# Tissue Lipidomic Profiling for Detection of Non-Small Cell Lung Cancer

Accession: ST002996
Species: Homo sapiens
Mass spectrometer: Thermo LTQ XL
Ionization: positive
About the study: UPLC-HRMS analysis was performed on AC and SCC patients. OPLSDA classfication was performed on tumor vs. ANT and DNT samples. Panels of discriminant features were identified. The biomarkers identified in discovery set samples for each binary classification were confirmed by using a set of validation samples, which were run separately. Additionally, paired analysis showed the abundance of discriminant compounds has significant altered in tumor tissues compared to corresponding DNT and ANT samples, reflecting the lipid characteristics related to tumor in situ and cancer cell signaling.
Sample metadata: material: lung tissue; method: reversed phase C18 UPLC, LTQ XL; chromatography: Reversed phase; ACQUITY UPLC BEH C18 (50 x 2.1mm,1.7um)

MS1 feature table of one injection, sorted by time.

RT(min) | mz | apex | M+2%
7.34 | 706.4932 | 5.5e4 | -
7.34 | 706.5978 | 4.9e4 | -
7.34 | 725.5573 | 3.6e4 | -
7.34 | 706.4456 | 2.6e4 | -
7.34 | 704.6232 | 2.5e4 | -
7.34 | 706.4378 | 2.4e4 | -
7.34 | 706.6182 | 2.3e4 | -
7.34 | 707.4954 | 2.2e4 | -
7.34 | 707.5870 | 2.2e4 | -
7.34 | 707.5974 | 2.2e4 | -
7.34 | 706.4667 | 2.1e4 | -
7.34 | 706.7217 | 1.7e4 | -
7.34 | 1498.1208 | 1.6e4 | -
7.34 | 706.3554 | 1.4e4 | -
7.34 | 704.6691 | 1.4e4 | -
7.34 | 717.0358 | 1.2e4 | -
7.34 | 706.3679 | 8.9e3 | -
7.34 | 518.4940 | 8.6e3 | -
7.38 | 703.6348 | 4.8e4 | -
7.38 | 703.4752 | 2.7e4 | -
7.38 | 176.6375 | 2.5e4 | -
7.38 | 703.4446 | 1.6e4 | -
7.38 | 176.2666 | 1.6e4 | -
7.38 | 703.4065 | 1.4e4 | -
7.38 | 703.3727 | 1.2e4 | -
7.38 | 176.8881 | 1.0e4 | -
7.42 | 748.5297 | 6.3e4 | -
7.42 | 776.5823 | 6.1e4 | -
7.42 | 704.6064 | 4.4e4 | -
7.42 | 175.8970 | 3.9e4 | -
7.42 | 197.2198 | 3.7e4 | -
7.42 | 704.6318 | 2.6e4 | -
7.42 | 1451.0986 | 2.0e4 | -
7.42 | 773.5405 | 1.9e4 | -
7.42 | 176.1476 | 1.7e4 | -
7.42 | 890.5763 | 1.6e4 | -
7.42 | 685.5694 | 1.3e4 | -
7.42 | 705.7501 | 1.1e4 | -
7.42 | 775.5512 | 1.0e4 | -
7.46 | 703.5271 | 5.6e4 | -
7.46 | 197.2231 | 4.0e4 | -
7.46 | 703.5025 | 3.5e4 | -
7.46 | 703.6707 | 3.3e4 | -
7.46 | 1468.0938 | 2.7e4 | -
7.46 | 429.1566 | 2.1e4 | -
7.46 | 165.3477 | 1.7e4 | -
7.46 | 1470.0585 | 1.5e4 | -
7.46 | 199.0724 | 1.3e4 | -
7.46 | 767.5453 | 1.1e4 | -
7.46 | 315.2997 | 1.0e4 | -
7.50 | 703.6889 | 1.6e4 | -
7.54 | 782.4377 | 4.0e4 | -
7.54 | 782.4169 | 2.9e4 | -
7.54 | 782.7203 | 2.5e4 | -
7.54 | 782.3475 | 1.9e4 | -
7.54 | 1496.0716 | 1.9e4 | -
7.54 | 766.5645 | 1.3e4 | -
7.54 | 1493.1106 | 8.3e3 | -
7.54 | 190.7409 | 8.0e3 | -
7.57 | 195.6458 | 4.9e4 | -
7.57 | 199.0843 | 3.3e4 | -
7.57 | 273.5057 | 3.0e4 | -
7.57 | 195.8963 | 2.4e4 | -
7.57 | 782.3357 | 2.3e4 | -
7.57 | 732.6045 | 2.2e4 | -
7.57 | 965.5966 | 1.8e4 | -
7.57 | 782.8967 | 1.7e4 | -
7.57 | 792.5444 | 1.7e4 | -
7.57 | 195.7710 | 1.6e4 | -
7.57 | 782.2595 | 1.6e4 | -
7.57 | 241.4019 | 1.2e4 | -
7.57 | 782.2201 | 1.2e4 | -
7.57 | 788.8907 | 1.1e4 | -
7.57 | 783.6967 | 1.1e4 | -
7.57 | 103.1116 | 1.0e4 | -
7.57 | 617.9835 | 9.5e3 | -
7.57 | 189.3504 | 8.9e3 | -
7.57 | 189.3757 | 8.6e3 | -
7.57 | 189.3446 | 8.6e3 | -
7.61 | 783.6106 | 8.4e4 | -
7.61 | 782.5093 | 6.5e4 | 24
7.61 | 722.5161 | 5.2e4 | -
7.61 | 782.4710 | 4.2e4 | -
7.61 | 782.4276 | 3.9e4 | -
7.61 | 782.4456 | 3.8e4 | -
7.61 | 782.4789 | 3.6e4 | -
7.61 | 783.6316 | 2.9e4 | -
7.61 | 808.6654 | 2.6e4 | -
7.61 | 782.3898 | 2.6e4 | -
7.61 | 176.7979 | 2.4e4 | -
7.61 | 721.5897 | 2.4e4 | -
7.61 | 176.6865 | 2.1e4 | -
7.61 | 783.6848 | 2.0e4 | -
7.61 | 429.1674 | 2.0e4 | -
7.61 | 782.8260 | 1.6e4 | -
7.61 | 785.1214 | 1.4e4 | -
7.61 | 782.8138 | 1.4e4 | -
7.61 | 189.3697 | 1.4e4 | -
7.61 | 783.3696 | 1.3e4 | -
7.61 | 174.0187 | 1.2e4 | -
7.61 | 782.1814 | 1.2e4 | -
7.61 | 782.9608 | 1.1e4 | -
7.61 | 315.3059 | 1.0e4 | -
7.61 | 189.3557 | 9.0e3 | -
7.65 | 168.2389 | 6.7e4 | -
7.65 | 808.6209 | 6.3e4 | -
7.65 | 782.4550 | 4.2e4 | -
7.65 | 804.5521 | 2.5e4 | -
7.65 | 808.5062 | 2.4e4 | -
7.65 | 716.5699 | 1.8e4 | -
7.65 | 189.2387 | 1.0e4 | -
7.65 | 202.4003 | 1.0e4 | -
7.69 | 168.3503 | 6.4e4 | -
7.69 | 732.4648 | 2.6e4 | -
7.69 | 199.0815 | 2.6e4 | -
7.69 | 202.1495 | 2.2e4 | -
7.69 | 732.3927 | 1.8e4 | -
7.69 | 732.4130 | 1.7e4 | -
7.69 | 740.5605 | 1.2e4 | -
7.69 | 830.5683 | 1.2e4 | -
7.69 | 197.1452 | 8.4e3 | -
7.69 | 189.3845 | 7.4e3 | -
7.69 | 796.3134 | 7.4e3 | -
7.72 | 732.5132 | 7.3e4 | -
7.72 | 732.6084 | 7.2e4 | -
7.72 | 808.5530 | 6.0e4 | -
7.72 | 808.6314 | 5.2e4 | -
7.72 | 808.5443 | 4.5e4 | -
7.72 | 183.1416 | 3.4e4 | -
7.72 | 754.5382 | 3.0e4 | -
7.72 | 808.6494 | 2.4e4 | -
7.72 | 732.6685 | 2.1e4 | -
7.72 | 171.2406 | 2.0e4 | -
7.72 | 732.6917 | 1.9e4 | -
7.72 | 754.5779 | 1.6e4 | -
7.72 | 792.5951 | 1.4e4 | -
7.72 | 808.4978 | 1.3e4 | -
7.72 | 189.3581 | 1.2e4 | -
7.76 | 733.5881 | 7.1e4 | -
7.76 | 904.5922 | 5.7e4 | -
7.76 | 808.5188 | 2.1e4 | -
7.76 | 183.3923 | 1.8e4 | -
7.76 | 1480.0788 | 1.7e4 | -
7.76 | 1461.1459 | 1.6e4 | -
7.76 | 780.5922 | 1.6e4 | -
7.76 | 661.5300 | 1.4e4 | -
7.76 | 384.3481 | 1.1e4 | -
7.76 | 866.5766 | 1.1e4 | -
7.76 | 102.1276 | 1.0e4 | -
7.76 | 197.3060 | 9.9e3 | -
7.76 | 734.8648 | 7.6e3 | -
7.80 | 165.6838 | 7.7e4 | -
7.80 | 928.5927 | 7.6e4 | 21
7.80 | 197.2276 | 5.7e4 | -
7.80 | 732.6164 | 5.7e4 | -
7.80 | 732.4807 | 4.1e4 | -
7.80 | 816.5898 | 3.0e4 | -
7.80 | 732.6489 | 2.6e4 | -
7.80 | 750.5682 | 1.9e4 | -
7.80 | 775.5480 | 1.1e4 | -
7.84 | 758.6508 | 6.9e4 | -
7.84 | 758.6675 | 6.0e4 | 18
7.84 | 758.4910 | 5.5e4 | -
7.84 | 758.4746 | 5.1e4 | -
7.84 | 759.6469 | 3.6e4 | -
7.84 | 780.5529 | 3.3e4 | -
7.84 | 759.4751 | 2.6e4 | -
7.84 | 758.8511 | 1.8e4 | -
7.88 | 197.2296 | 3.6e4 | -
7.88 | 758.8772 | 2.7e4 | -
7.88 | 758.2784 | 2.0e4 | -
7.88 | 758.1765 | 1.5e4 | -
7.88 | 758.2599 | 1.4e4 | -
7.88 | 758.2302 | 1.4e4 | -
7.88 | 758.8979 | 1.3e4 | -
7.88 | 759.7404 | 1.2e4 | -
7.88 | 759.1105 | 1.2e4 | -
7.88 | 758.9262 | 1.2e4 | -
7.88 | 199.0719 | 8.6e3 | -
7.88 | 1172.8405 | 7.6e3 | -
7.91 | 189.6457 | 5.5e4 | -
7.91 | 189.7709 | 2.4e4 | -
7.91 | 758.3186 | 2.1e4 | -
7.91 | 759.7130 | 1.8e4 | -
7.91 | 758.3385 | 1.6e4 | -
7.91 | 769.5614 | 1.5e4 | -
7.91 | 757.5752 | 1.3e4 | -
7.91 | 758.9833 | 1.2e4 | -
7.91 | 189.3590 | 8.5e3 | -
7.95 | 758.6276 | 8.1e4 | 24
7.95 | 758.6591 | 6.6e4 | -
7.95 | 758.4977 | 5.7e4 | -
7.95 | 758.4679 | 4.7e4 | 29
7.95 | 189.8962 | 2.5e4 | -
7.95 | 758.2072 | 2.2e4 | -
7.95 | 758.9384 | 1.8e4 | -
7.95 | 758.2989 | 1.7e4 | -
7.95 | 758.9492 | 1.7e4 | -
7.95 | 758.8668 | 1.5e4 | -
7.95 | 758.3309 | 1.5e4 | -
7.95 | 761.0056 | 1.5e4 | -
7.95 | 758.2511 | 1.4e4 | -
7.95 | 759.3539 | 1.3e4 | -
7.95 | 758.9178 | 1.3e4 | -
7.95 | 759.1754 | 1.3e4 | -
7.95 | 759.0065 | 1.2e4 | -
7.95 | 758.1614 | 1.2e4 | -
7.95 | 874.5403 | 1.1e4 | -
7.95 | 758.0567 | 8.3e3 | -
7.95 | 758.1338 | 8.3e3 | -
7.95 | 758.1229 | 8.3e3 | -
7.95 | 760.8686 | 8.2e3 | -
7.99 | 758.6985 | 5.6e4 | -
7.99 | 758.4579 | 5.2e4 | -
7.99 | 758.4277 | 3.6e4 | -
7.99 | 199.0867 | 2.9e4 | -
7.99 | 758.3756 | 2.5e4 | -
7.99 | 759.4310 | 1.7e4 | -
7.99 | 759.3780 | 1.5e4 | -
7.99 | 758.2206 | 1.3e4 | -
7.99 | 758.1972 | 1.1e4 | -
7.99 | 315.3091 | 1.0e4 | -
8.03 | 758.6748 | 6.1e4 | -
8.03 | 758.4809 | 4.9e4 | -
8.03 | 759.5166 | 4.4e4 | -
8.03 | 758.3866 | 2.7e4 | -
8.03 | 199.0824 | 2.1e4 | -
8.03 | 758.2684 | 1.9e4 | -
8.03 | 758.8130 | 1.8e4 | -
8.03 | 820.5863 | 1.6e4 | -
8.03 | 785.4662 | 1.0e4 | -
8.03 | 784.3704 | 9.4e3 | -
8.03 | 758.8844 | 8.9e3 | -
8.07 | 784.5232 | 5.5e4 | -
8.07 | 784.6486 | 5.0e4 | -
8.07 | 171.5761 | 3.2e4 | -
8.07 | 758.7852 | 2.4e4 | -
8.07 | 758.3632 | 2.4e4 | -
8.07 | 758.4040 | 2.4e4 | -
8.07 | 1478.1187 | 2.3e4 | 39
8.07 | 758.7559 | 2.2e4 | -
8.07 | 192.8565 | 1.8e4 | -
8.07 | 1458.1401 | 1.6e4 | -
8.07 | 784.7534 | 1.5e4 | -
8.07 | 785.6961 | 1.4e4 | -
8.07 | 783.0737 | 1.3e4 | -
8.07 | 192.9786 | 9.8e3 | -
8.11 | 197.2249 | 4.9e4 | -
8.11 | 785.5408 | 4.5e4 | -
8.11 | 196.1494 | 3.9e4 | -
8.11 | 199.0790 | 3.2e4 | -
8.11 | 806.5714 | 3.1e4 | -
8.11 | 196.4001 | 1.8e4 | -
8.11 | 965.6216 | 1.6e4 | -
8.11 | 617.9992 | 1.5e4 | -
8.11 | 768.5914 | 1.5e4 | -
8.11 | 174.2435 | 1.3e4 | -
8.11 | 840.5763 | 1.3e4 | -
8.11 | 189.3527 | 8.9e3 | -
8.11 | 189.3329 | 8.8e3 | -
8.11 | 189.3663 | 8.8e3 | -
8.11 | 1448.0743 | 8.5e3 | -
8.11 | 189.3479 | 8.0e3 | -
8.14 | 784.6575 | 6.9e4 | -
8.14 | 784.5135 | 6.8e4 | -
8.14 | 785.6210 | 6.2e4 | -
8.14 | 1480.0439 | 5.9e4 | 54
8.14 | 690.5097 | 4.2e4 | -
8.14 | 784.6937 | 3.8e4 | -
8.14 | 784.4922 | 3.3e4 | -
8.14 | 784.6766 | 3.0e4 | -
8.14 | 784.7314 | 2.7e4 | -
8.14 | 784.4570 | 2.7e4 | -
8.14 | 174.3552 | 1.5e4 | -
8.14 | 1474.0845 | 1.2e4 | -
8.14 | 736.5870 | 1.1e4 | -
8.14 | 189.3635 | 9.6e3 | -
8.14 | 189.3197 | 8.2e3 | -
8.18 | 828.5609 | 5.9e4 | -
8.18 | 1463.1563 | 3.7e4 | -
8.18 | 1489.1712 | 3.4e4 | -
8.22 | 842.6272 | 2.5e4 | -
8.22 | 796.6025 | 2.3e4 | -
8.26 | 792.5556 | 6.3e4 | -
8.26 | 1471.1271 | 3.2e4 | 57
8.30 | 705.5649 | 3.7e4 | -
8.30 | 766.5194 | 3.2e4 | -
8.30 | 887.5673 | 2.8e4 | -
8.30 | 810.5648 | 2.6e4 | -
8.30 | 705.5535 | 2.0e4 | -
8.30 | 904.6459 | 1.7e4 | -
8.30 | 705.6573 | 1.6e4 | -
8.30 | 810.5495 | 1.3e4 | -
8.34 | 627.5364 | 3.8e4 | -
8.34 | 766.6278 | 3.3e4 | -
8.38 | 766.5067 | 2.4e4 | -
8.38 | 844.6226 | 1.8e4 | -
8.38 | 1498.1310 | 1.3e4 | -
8.41 | 766.6133 | 4.7e4 | -
8.41 | 197.2193 | 3.5e4 | -
8.41 | 904.5679 | 1.9e4 | -
8.41 | 199.0841 | 9.8e3 | -
8.41 | 766.6991 | 8.0e3 | -
8.45 | 930.6078 | 4.7e4 | 14
8.45 | 784.5017 | 4.4e4 | -
8.45 | 682.5424 | 4.3e4 | -
8.45 | 784.6697 | 4.1e4 | -
8.45 | 793.5595 | 3.5e4 | -
8.45 | 197.2160 | 3.2e4 | -
8.45 | 784.6857 | 2.8e4 | -
8.45 | 904.6319 | 2.5e4 | -
8.45 | 784.4296 | 1.8e4 | -
8.45 | 191.6466 | 1.5e4 | -
8.45 | 628.5394 | 1.5e4 | -
8.45 | 784.7477 | 1.5e4 | -
8.45 | 180.1415 | 1.4e4 | -
8.45 | 1452.1034 | 1.3e4 | -
8.45 | 767.6318 | 1.1e4 | -
8.45 | 707.5458 | 1.1e4 | -
8.45 | 191.8975 | 8.2e3 | -
8.45 | 784.3964 | 7.9e3 | -
8.45 | 784.3865 | 7.5e3 | -
8.49 | 1468.0837 | 3.0e4 | -
8.49 | 785.6547 | 2.4e4 | -
8.49 | 199.0786 | 2.4e4 | -
8.49 | 785.5451 | 2.4e4 | -
8.49 | 786.5643 | 1.5e4 | -
8.49 | 429.1631 | 1.5e4 | -
8.49 | 720.4919 | 1.5e4 | -
8.49 | 720.5089 | 1.4e4 | -
8.49 | 785.6839 | 1.3e4 | -
8.49 | 784.7858 | 9.5e3 | -
8.49 | 1498.0583 | 8.7e3 | -
8.49 | 909.5471 | 8.1e3 | -
8.49 | 1229.8609 | 7.3e3 | -
8.53 | 784.6582 | 6.7e4 | -
8.53 | 784.5199 | 6.7e4 | -
8.53 | 1440.1038 | 5.0e4 | -
8.53 | 784.6380 | 4.7e4 | -
8.53 | 1469.0843 | 4.4e4 | -
8.53 | 806.5674 | 2.0e4 | -
8.53 | 1479.1211 | 1.9e4 | -
8.53 | 1482.0971 | 1.8e4 | -
8.53 | 1494.1008 | 1.5e4 | -
8.53 | 810.6652 | 1.3e4 | -
8.53 | 904.6827 | 1.2e4 | -
8.53 | 784.4763 | 1.1e4 | -
8.53 | 785.7082 | 1.0e4 | -
8.53 | 784.7971 | 9.7e3 | -
8.53 | 784.7614 | 9.0e3 | -
8.53 | 788.8719 | 7.5e3 | -
8.53 | 197.1405 | 7.4e3 | -
8.56 | 720.5905 | 5.2e4 | -
8.56 | 720.5298 | 4.9e4 | -
8.56 | 720.5816 | 4.2e4 | -
8.56 | 197.2230 | 3.3e4 | -
8.56 | 1436.0724 | 3.0e4 | 38
8.56 | 199.0788 | 2.1e4 | -
8.56 | 784.4927 | 2.0e4 | -
8.56 | 810.6781 | 1.5e4 | -
8.56 | 717.6130 | 1.5e4 | -
8.56 | 810.6941 | 7.5e3 | -
8.60 | 810.5814 | 5.1e4 | -
8.60 | 810.5695 | 5.0e4 | -
8.60 | 1466.1201 | 4.4e4 | -
8.60 | 810.6464 | 3.5e4 | -
8.60 | 1465.0516 | 1.9e4 | -
8.60 | 1490.0620 | 1.2e4 | -
8.64 | 1462.0871 | 4.7e4 | 53
8.64 | 1495.0951 | 3.3e4 | -
8.64 | 746.5524 | 2.7e4 | -
8.64 | 577.5199 | 1.8e4 | -
8.64 | 1460.0642 | 1.5e4 | -
8.64 | 202.6533 | 1.0e4 | -
8.64 | 778.5400 | 9.8e3 | -
8.64 | 862.6257 | 8.1e3 | -
8.68 | 736.5151 | 3.5e4 | -
8.68 | 1488.1016 | 3.4e4 | -
8.68 | 1491.0647 | 2.8e4 | 59
8.68 | 1492.1324 | 2.4e4 | -
8.68 | 554.5150 | 1.9e4 | -
8.68 | 429.1787 | 1.5e4 | -
8.68 | 749.6187 | 1.1e4 | -
8.68 | 747.6116 | 8.8e3 | -
8.68 | 186.6454 | 7.4e3 | -
8.72 | 816.5754 | 8.4e4 | -
8.72 | 1484.0706 | 3.9e4 | -
8.72 | 746.5340 | 1.2e4 | -
8.72 | 228.1506 | 9.1e3 | -
8.72 | 899.5352 | 7.5e3 | -
8.76 | 197.2209 | 2.6e4 | -
8.76 | 572.4894 | 1.4e4 | -
8.76 | 864.5706 | 1.2e4 | -
8.76 | 103.1116 | 7.9e3 | -
8.79 | 768.5496 | 3.5e4 | -
8.79 | 768.6970 | 1.5e4 | -
8.79 | 769.6621 | 1.3e4 | -
8.79 | 807.6377 | 1.2e4 | -
8.79 | 768.4103 | 1.1e4 | -
8.79 | 601.4852 | 8.8e3 | -
